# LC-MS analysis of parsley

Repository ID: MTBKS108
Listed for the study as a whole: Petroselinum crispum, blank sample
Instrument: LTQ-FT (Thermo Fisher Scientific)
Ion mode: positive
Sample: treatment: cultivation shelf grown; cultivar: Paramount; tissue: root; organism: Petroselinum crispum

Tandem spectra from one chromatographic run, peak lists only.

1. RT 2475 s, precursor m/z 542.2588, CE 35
<295.1735, 131>
<307.9338, 75>
<327.2830, 525>
<344.3488, 61>
<345.0360, 999>
<361.7313, 89>
<362.6856, 546>
<365.3323, 62>
<366.9616, 45>
<379.2294, 329>
<380.4405, 248>
<385.6890, 109>
<392.2934, 83>
<394.1873, 42>
<395.1166, 94>
<411.2729, 122>
<413.2134, 81>
<461.3176, 95>
<477.6711, 68>
<478.9521, 70>
<481.4315, 53>
<506.3587, 165>
<521.0641, 58>
<524.0981, 515>
<525.0981, 138>
<529.8255, 94>

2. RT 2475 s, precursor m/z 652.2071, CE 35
<203.1507, 138>
<206.9269, 53>
<211.0355, 999>
<231.0145, 429>
<235.1580, 771>
<248.9335, 448>
<273.1120, 57>
<277.1656, 285>
<301.2195, 132>
<303.1007, 81>
<317.1307, 55>
<319.2128, 149>
<371.0714, 139>
<389.0474, 604>
<405.3274, 105>
<406.9831, 565>
<423.1866, 718>
<424.8808, 568>
<440.9283, 283>
<442.0281, 102>
<489.2396, 59>
<589.4611, 46>
<615.3958, 57>
<617.0148, 69>
<633.3931, 143>
<634.4404, 251>
<635.3966, 44>
<642.7573, 43>

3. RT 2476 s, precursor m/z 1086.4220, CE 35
<507.1144, 436>
<544.7896, 389>
<653.5798, 141>
<855.5277, 265>
<914.2629, 476>
<969.3440, 999>
<979.7240, 390>
<1024.5134, 238>
<1037.0117, 218>
<1068.6875, 614>

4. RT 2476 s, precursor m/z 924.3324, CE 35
<484.1987, 107>
<507.5321, 328>
<513.5065, 171>
<545.0661, 65>
<551.0659, 345>
<568.4150, 184>
<638.7344, 282>
<663.4689, 234>
<694.2094, 72>
<732.4821, 248>
<744.4263, 63>
<761.2917, 176>
<762.5482, 245>
<774.0424, 48>
<821.6818, 568>
<838.2933, 87>
<839.2742, 448>
<869.6301, 82>
<874.6315, 486>
<879.3434, 83>
<880.3915, 999>
<881.2305, 180>
<894.6583, 360>
<905.5069, 233>
<906.2895, 524>
<907.4892, 181>

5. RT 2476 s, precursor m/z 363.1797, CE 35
<203.1267, 49>
<218.9728, 47>
<234.1971, 59>
<241.9180, 54>
<263.0871, 324>
<301.1652, 49>
<303.3086, 92>
<317.2678, 82>
<318.1201, 65>
<327.0785, 55>
<335.2085, 81>
<345.2141, 999>
<353.4380, 49>

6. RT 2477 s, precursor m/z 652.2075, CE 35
<203.1539, 157>
<211.1112, 930>
<212.7751, 49>
<231.0407, 379>
<235.0932, 812>
<247.0657, 52>
<248.9943, 412>
<253.1703, 62>
<261.1241, 61>
<271.0421, 74>
<273.0959, 140>
<277.1948, 463>
<285.0610, 45>
<301.2563, 181>
<302.9488, 148>
<319.2530, 222>
<371.1795, 118>
<388.4470, 81>
<389.0886, 422>
<405.1475, 81>
<406.9476, 648>
<411.1790, 43>
<423.2266, 999>
<424.8405, 570>
<440.5223, 121>
<441.1969, 254>
<442.0775, 64>
<459.0109, 225>
<608.3780, 48>
<633.4169, 155>
<634.3033, 251>
<634.9797, 87>

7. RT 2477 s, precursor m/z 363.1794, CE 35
<201.0784, 91>
<234.2496, 65>
<245.1145, 58>
<263.1825, 280>
<301.1784, 45>
<303.3314, 58>
<317.1626, 116>
<318.0748, 63>
<319.2048, 76>
<321.9751, 47>
<327.1310, 71>
<344.4242, 139>
<345.2026, 999>

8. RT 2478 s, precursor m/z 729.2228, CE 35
<271.1429, 844>
<272.2302, 562>
<339.2417, 116>
<386.9681, 116>
<405.0616, 241>
<417.1348, 401>
<433.9473, 239>
<435.3425, 221>
<454.4739, 136>
<491.0853, 206>
<514.5120, 128>
<522.5493, 148>
<534.4648, 112>
<566.2590, 999>
<567.2717, 723>
<593.8105, 113>
<594.9028, 109>
<596.4114, 200>
<597.3281, 570>
<599.5198, 304>
<601.5066, 197>
<612.9174, 293>
<630.6844, 158>
<632.4726, 215>
<639.3968, 261>
<642.5040, 210>
<661.4930, 117>
<665.1455, 250>
<667.0536, 156>
<684.3059, 116>
<685.3975, 315>
<692.1613, 235>
<710.3618, 586>
<711.4423, 384>
<712.9393, 214>
<720.5906, 200>

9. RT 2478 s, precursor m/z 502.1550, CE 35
<179.1290, 123>
<183.9699, 93>
<197.0359, 195>
<222.9005, 96>
<316.3271, 109>
<317.1171, 112>
<319.0965, 134>
<324.3704, 99>
<327.0250, 260>
<335.0513, 352>
<339.2454, 260>
<340.2621, 102>
<352.4095, 156>
<355.0740, 352>
<356.2049, 180>
<369.4085, 251>
<372.9313, 488>
<394.4110, 87>
<401.4031, 92>
<414.1338, 189>
<422.3465, 123>
<427.3301, 149>
<428.7641, 129>
<433.2025, 132>
<438.4714, 121>
<441.2531, 100>
<448.4539, 92>
<456.4838, 167>
<457.8099, 120>
<465.3532, 141>
<470.7285, 124>
<471.4450, 129>
<480.1840, 85>
<483.6761, 999>
<484.5498, 972>
<492.8768, 219>

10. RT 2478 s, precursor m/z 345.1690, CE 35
<295.1899, 66>
<301.1194, 44>
<327.1279, 999>

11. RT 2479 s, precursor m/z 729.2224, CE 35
<271.2610, 673>
<272.1855, 543>
<273.1593, 999>
<315.3156, 245>
<340.3141, 161>
<363.1369, 180>
<385.2739, 227>
<403.4534, 193>
<404.4937, 167>
<424.4892, 209>
<433.2983, 795>
<434.2912, 523>
<435.3075, 149>
<464.3651, 194>
<490.1729, 151>
<516.1357, 206>
<554.6690, 317>
<558.7783, 238>
<566.2177, 561>
<577.3613, 163>
<584.4957, 212>
<591.2961, 172>
<595.9128, 318>
<597.2014, 324>
<599.3533, 231>
<609.2021, 286>
<615.2185, 159>
<667.5110, 298>
<678.3586, 146>
<683.2657, 181>
<684.8062, 153>
<696.4129, 170>
<699.3881, 201>
<710.2149, 691>
<711.2497, 716>
<712.5368, 187>

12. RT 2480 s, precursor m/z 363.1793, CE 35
<201.0267, 43>
<203.1045, 113>
<234.2628, 44>
<245.1220, 51>
<260.0147, 67>
<263.1596, 583>
<303.2912, 89>
<317.2608, 77>
<318.1769, 56>
<327.3302, 104>
<335.2643, 58>
<344.1797, 156>
<345.1562, 999>

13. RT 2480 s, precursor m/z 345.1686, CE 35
<295.1551, 99>
<301.1008, 52>
<327.1502, 999>

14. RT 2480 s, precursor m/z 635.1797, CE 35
<186.0493, 128>
<235.1710, 117>
<271.2549, 188>
<273.1014, 123>
<296.1818, 199>
<308.1113, 143>
<311.1212, 183>
<322.2343, 334>
<323.1644, 239>
<341.3079, 168>
<354.2559, 96>
<385.3215, 92>
<441.2731, 111>
<451.3665, 126>
<451.9703, 93>
<459.1232, 158>
<467.4694, 114>
<469.3778, 169>
<487.1362, 178>
<501.2726, 121>
<505.2829, 473>
<506.3447, 100>
<512.3248, 122>
<520.7457, 290>
<553.4210, 134>
<558.1393, 132>
<569.4396, 120>
<577.3958, 98>
<588.3550, 109>
<589.1682, 438>
<599.1069, 133>
<605.3864, 96>
<616.3793, 999>
<617.2402, 837>
<618.4716, 136>
<626.2228, 238>

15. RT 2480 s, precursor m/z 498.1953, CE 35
<147.0080, 264>
<155.0385, 287>
<301.0487, 999>
<319.0539, 551>
<462.9050, 170>
<479.3007, 63>
<480.2767, 182>

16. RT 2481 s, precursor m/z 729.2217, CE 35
<247.2209, 170>
<271.1693, 586>
<272.2096, 178>
<273.1504, 210>
<314.9116, 150>
<399.4158, 259>
<417.2904, 304>
<433.2087, 228>
<434.2315, 414>
<459.1657, 238>
<480.5433, 142>
<522.8493, 266>
<530.9891, 171>
<536.2575, 146>
<542.3515, 260>
<554.4741, 272>
<559.8884, 122>
<566.3348, 766>
<567.2129, 387>
<572.2172, 159>
<574.0871, 136>
<578.3807, 153>
<581.4233, 530>
<586.2874, 142>
<596.5358, 314>
<603.2935, 194>
<641.3902, 177>
<644.4979, 123>
<647.4434, 195>
<648.7807, 186>
<662.0535, 290>
<689.0881, 330>
<706.8160, 181>
<711.0087, 999>
<711.7382, 299>
<713.0511, 398>

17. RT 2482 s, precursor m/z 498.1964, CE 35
<147.0504, 277>
<154.9829, 259>
<301.0505, 999>
<319.2161, 465>
<335.7528, 52>
<462.5353, 78>
<463.2762, 122>
<479.3837, 91>
<480.3234, 159>

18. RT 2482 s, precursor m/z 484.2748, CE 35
<448.4554, 381>
<466.3609, 999>

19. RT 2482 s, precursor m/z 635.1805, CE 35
<235.2565, 94>
<251.2946, 84>
<297.2203, 140>
<310.3210, 80>
<311.3195, 241>
<323.2162, 299>
<386.4124, 120>
<411.1778, 92>
<433.4921, 79>
<441.2015, 89>
<443.3862, 149>
<445.4296, 91>
<457.1890, 120>
<458.4884, 151>
<459.3063, 76>
<473.6683, 82>
<487.4124, 163>
<499.4495, 187>
<505.2420, 313>
<506.3743, 161>
<541.2437, 91>
<547.5265, 148>
<549.5449, 96>
<553.4417, 149>
<558.7912, 96>
<566.1190, 105>
<571.1613, 302>
<588.6791, 210>
<589.4965, 95>
<591.3989, 88>
<598.3653, 151>
<599.5212, 155>
<613.1888, 121>
<616.4296, 999>
<617.3718, 452>
<626.4062, 86>

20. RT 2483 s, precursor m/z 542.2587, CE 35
<277.0424, 40>
<296.2738, 182>
<301.1689, 56>
<309.0889, 122>
<315.2584, 49>
<327.1832, 448>
<328.2538, 854>
<332.3963, 91>
<335.0799, 58>
<336.2501, 41>
<345.3073, 739>
<346.0689, 999>
<353.2665, 58>
<362.3113, 193>
<363.2313, 370>
<364.0634, 323>
<395.2936, 62>
<411.2425, 249>
<451.8677, 82>
<455.4514, 43>
<458.4885, 49>
<462.8857, 77>
<468.2080, 89>
<477.5114, 56>
<479.6785, 58>
<481.2138, 54>
<485.4456, 49>
<490.0212, 52>
<496.8249, 94>
<499.0882, 100>
<507.0892, 88>
<508.1757, 121>
<521.2184, 57>
<524.2728, 234>
<525.2225, 905>
<526.1569, 291>

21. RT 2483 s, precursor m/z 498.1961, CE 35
<147.0488, 284>
<154.9901, 312>
<301.0118, 999>
<319.1245, 559>
<421.2458, 68>
<463.1505, 142>
<479.6974, 146>
<480.5473, 120>

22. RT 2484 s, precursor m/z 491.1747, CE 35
<171.0238, 47>
<213.1768, 52>
<243.0906, 53>
<295.0214, 59>
<311.3287, 101>
<315.2567, 999>
<316.1627, 99>
<321.3085, 45>
<328.3289, 123>
<329.3614, 175>
<330.9823, 62>
<333.1652, 183>
<334.0739, 243>
<335.2713, 223>
<336.2902, 44>
<337.1550, 99>
<345.2352, 79>
<357.3754, 61>
<358.2865, 70>
<359.3182, 145>
<368.4551, 42>
<410.3411, 52>
<419.4281, 54>
<426.3428, 44>
<428.2333, 52>
<445.3387, 62>
<448.1483, 43>
<455.2515, 41>
<472.3973, 240>
<473.3068, 292>
<477.3529, 41>
<481.7226, 48>
<482.9347, 65>

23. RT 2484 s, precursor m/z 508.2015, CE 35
<247.1316, 242>
<264.8091, 63>
<282.8266, 148>
<333.2949, 143>
<346.3425, 74>
<361.1725, 65>
<375.3306, 42>
<379.4629, 48>
<427.3028, 63>
<443.8008, 100>
<444.7590, 247>
<461.9529, 63>
<472.2646, 66>
<477.3589, 111>
<489.2586, 136>
<490.4521, 999>
<498.6801, 65>

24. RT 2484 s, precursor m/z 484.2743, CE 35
<448.3644, 400>
<466.3741, 999>

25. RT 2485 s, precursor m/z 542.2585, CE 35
<162.9826, 41>
<264.0949, 51>
<295.3168, 58>
<296.1842, 152>
<326.2540, 76>
<327.2245, 347>
<328.0944, 685>
<335.3203, 66>
<344.9650, 297>
<346.1224, 999>
<355.3154, 45>
<362.4351, 255>
<363.1429, 124>
<363.8790, 372>
<380.1141, 117>
<381.2209, 62>
<396.1088, 90>
<396.9045, 95>
<411.3438, 337>
<412.4761, 71>
<413.9551, 61>
<422.2475, 50>
<429.4572, 60>
<461.1727, 98>
<463.0635, 45>
<468.5237, 52>
<479.9528, 137>
<496.2294, 71>
<497.0975, 49>
<507.1866, 43>
<524.2545, 159>
<525.3928, 823>
<526.4034, 103>
<533.6469, 65>
<534.2605, 67>

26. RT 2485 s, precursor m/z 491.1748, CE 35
<163.1532, 41>
<247.0651, 114>
<282.9437, 43>
<315.2051, 999>
<316.1461, 70>
<328.3672, 68>
<332.9931, 217>
<334.1631, 163>
<335.0601, 88>
<336.1071, 71>
<358.4292, 124>
<416.3823, 51>
<425.1554, 45>
<441.2290, 49>
<442.0130, 48>
<455.2768, 57>
<472.1498, 140>
<473.2449, 422>
<474.1521, 40>
<481.8377, 121>
<482.6512, 46>

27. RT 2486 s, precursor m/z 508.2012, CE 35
<247.1333, 302>
<265.3073, 103>
<280.9675, 63>
<282.1562, 163>
<283.0992, 158>
<306.2006, 55>
<333.1606, 166>
<343.1152, 55>
<346.3107, 140>
<358.4117, 70>
<377.9482, 57>
<379.3021, 114>
<395.1086, 62>
<432.4338, 43>
<443.3896, 145>
<444.0638, 79>
<444.7750, 384>
<454.5092, 61>
<460.2173, 48>
<472.3277, 223>
<477.3892, 69>
<478.2821, 68>
<489.4438, 337>
<490.4555, 999>
<491.4108, 89>
<498.8145, 67>

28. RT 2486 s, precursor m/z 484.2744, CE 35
<430.4084, 48>
<448.3763, 445>
<466.3811, 999>

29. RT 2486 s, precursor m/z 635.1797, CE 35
<262.1440, 81>
<291.0443, 102>
<297.3531, 100>
<311.2279, 120>
<322.3892, 109>
<323.2141, 207>
<341.1688, 105>
<343.9645, 79>
<386.1456, 68>
<403.8109, 76>
<431.3597, 77>
<440.9517, 203>
<458.5261, 106>
<459.4398, 160>
<462.5472, 67>
<472.3853, 127>
<473.1303, 95>
<487.3813, 180>
<501.3281, 97>
<503.3853, 172>
<505.2057, 97>
<506.3582, 216>
<512.4882, 191>
<559.3967, 81>
<560.6774, 79>
<570.2288, 96>
<573.3620, 84>
<579.8645, 69>
<588.6054, 120>
<589.2561, 166>
<591.4220, 110>
<599.2993, 182>
<605.2673, 65>
<616.5281, 999>
<617.4230, 534>
<625.6185, 230>

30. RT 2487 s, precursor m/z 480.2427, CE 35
<205.8361, 43>
<313.2515, 45>
<318.2616, 51>
<351.3794, 52>
<394.1565, 100>
<406.9159, 52>
<416.3555, 77>
<434.3692, 85>
<436.3663, 42>
<444.5042, 54>
<462.3378, 999>
<467.9531, 73>
<470.8231, 92>

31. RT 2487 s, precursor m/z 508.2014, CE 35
<229.1084, 43>
<247.0838, 124>
<264.9244, 142>
<282.8655, 172>
<315.2595, 44>
<333.1906, 165>
<346.1708, 99>
<361.1878, 40>
<380.4485, 48>
<444.2147, 128>
<444.9389, 270>
<477.3360, 63>
<489.2205, 286>
<489.9415, 71>
<490.5533, 999>

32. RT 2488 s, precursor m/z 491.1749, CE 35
<315.2532, 999>
<329.0249, 50>
<333.2762, 110>
<334.1551, 162>
<335.0493, 100>
<336.0146, 40>
<336.9503, 57>
<343.2383, 72>
<344.1555, 62>
<359.3643, 135>
<425.8694, 55>
<431.0768, 92>
<445.3351, 40>
<455.0105, 41>
<467.4409, 68>
<472.5451, 129>
<473.2794, 320>
<482.1733, 123>

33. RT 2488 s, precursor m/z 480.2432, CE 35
<284.3354, 46>
<297.3504, 49>
<310.2319, 44>
<313.2676, 106>
<349.4049, 45>
<351.2546, 106>
<376.1659, 81>
<394.3362, 80>
<420.3727, 47>
<434.2869, 100>
<435.1128, 41>
<436.3252, 49>
<439.3742, 47>
<444.2854, 59>
<457.6897, 56>
<462.3271, 999>
<463.3979, 90>
<470.7814, 64>
<471.4178, 54>

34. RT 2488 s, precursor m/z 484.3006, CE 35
<430.5143, 43>
<448.4044, 439>
<466.4291, 999>

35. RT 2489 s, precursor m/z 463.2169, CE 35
<147.0007, 613>
<155.0019, 772>
<283.1688, 108>
<301.1335, 999>
<325.2748, 56>
<377.3233, 250>
<383.1241, 61>
<401.3062, 500>
<444.3922, 144>
<445.3414, 235>

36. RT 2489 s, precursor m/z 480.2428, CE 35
<229.1125, 45>
<267.2643, 46>
<313.2827, 292>
<314.2899, 76>
<315.3435, 68>
<317.1750, 72>
<318.2149, 47>
<329.2594, 53>
<394.2123, 184>
<395.3573, 43>
<405.8587, 66>
<407.1893, 53>
<415.9993, 165>
<430.9712, 86>
<432.2427, 40>
<436.4523, 80>
<444.2870, 121>
<460.9661, 52>
<461.7500, 149>
<462.4413, 999>
<463.3575, 63>
<471.2152, 242>

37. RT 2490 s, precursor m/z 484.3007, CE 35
<448.4434, 457>
<466.3829, 999>

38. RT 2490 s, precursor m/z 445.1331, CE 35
<151.0079, 50>
<247.1531, 999>
<265.0938, 295>
<283.2003, 164>
<303.2435, 71>
<408.1270, 63>
<409.0288, 47>
<426.3204, 150>
<427.3009, 487>
<435.4424, 47>

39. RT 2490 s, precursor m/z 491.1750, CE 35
<181.2265, 134>
<187.1070, 74>
<218.0544, 68>
<246.9001, 90>
<247.9679, 215>
<299.2270, 93>
<303.2916, 148>
<315.1544, 999>
<316.2007, 549>
<317.1938, 83>
<334.3930, 85>
<344.1588, 101>
<345.3118, 399>
<359.1324, 72>
<363.2277, 250>
<370.0628, 105>
<377.9936, 70>
<379.2254, 89>
<387.2762, 82>
<397.8683, 88>
<403.4933, 69>
<407.2742, 81>
<416.4375, 537>
<419.0578, 133>
<427.0638, 141>
<429.0833, 99>
<431.2264, 177>
<432.0298, 246>
<446.8012, 84>
<456.3916, 117>
<457.1346, 94>
<458.7588, 78>
<473.3238, 263>
<474.3076, 800>
<482.9634, 169>
<483.9142, 213>

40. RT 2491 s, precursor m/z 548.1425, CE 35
<178.1365, 85>
<179.0754, 132>
<211.1030, 980>
<213.1061, 73>
<300.1618, 999>
<385.3358, 75>
<415.2226, 57>
<416.1298, 44>
<458.5344, 61>
<459.1387, 284>
<462.2201, 264>
<501.1484, 86>
<502.2703, 91>
<504.2089, 120>
<512.2732, 75>
<529.3080, 66>
<530.2453, 141>
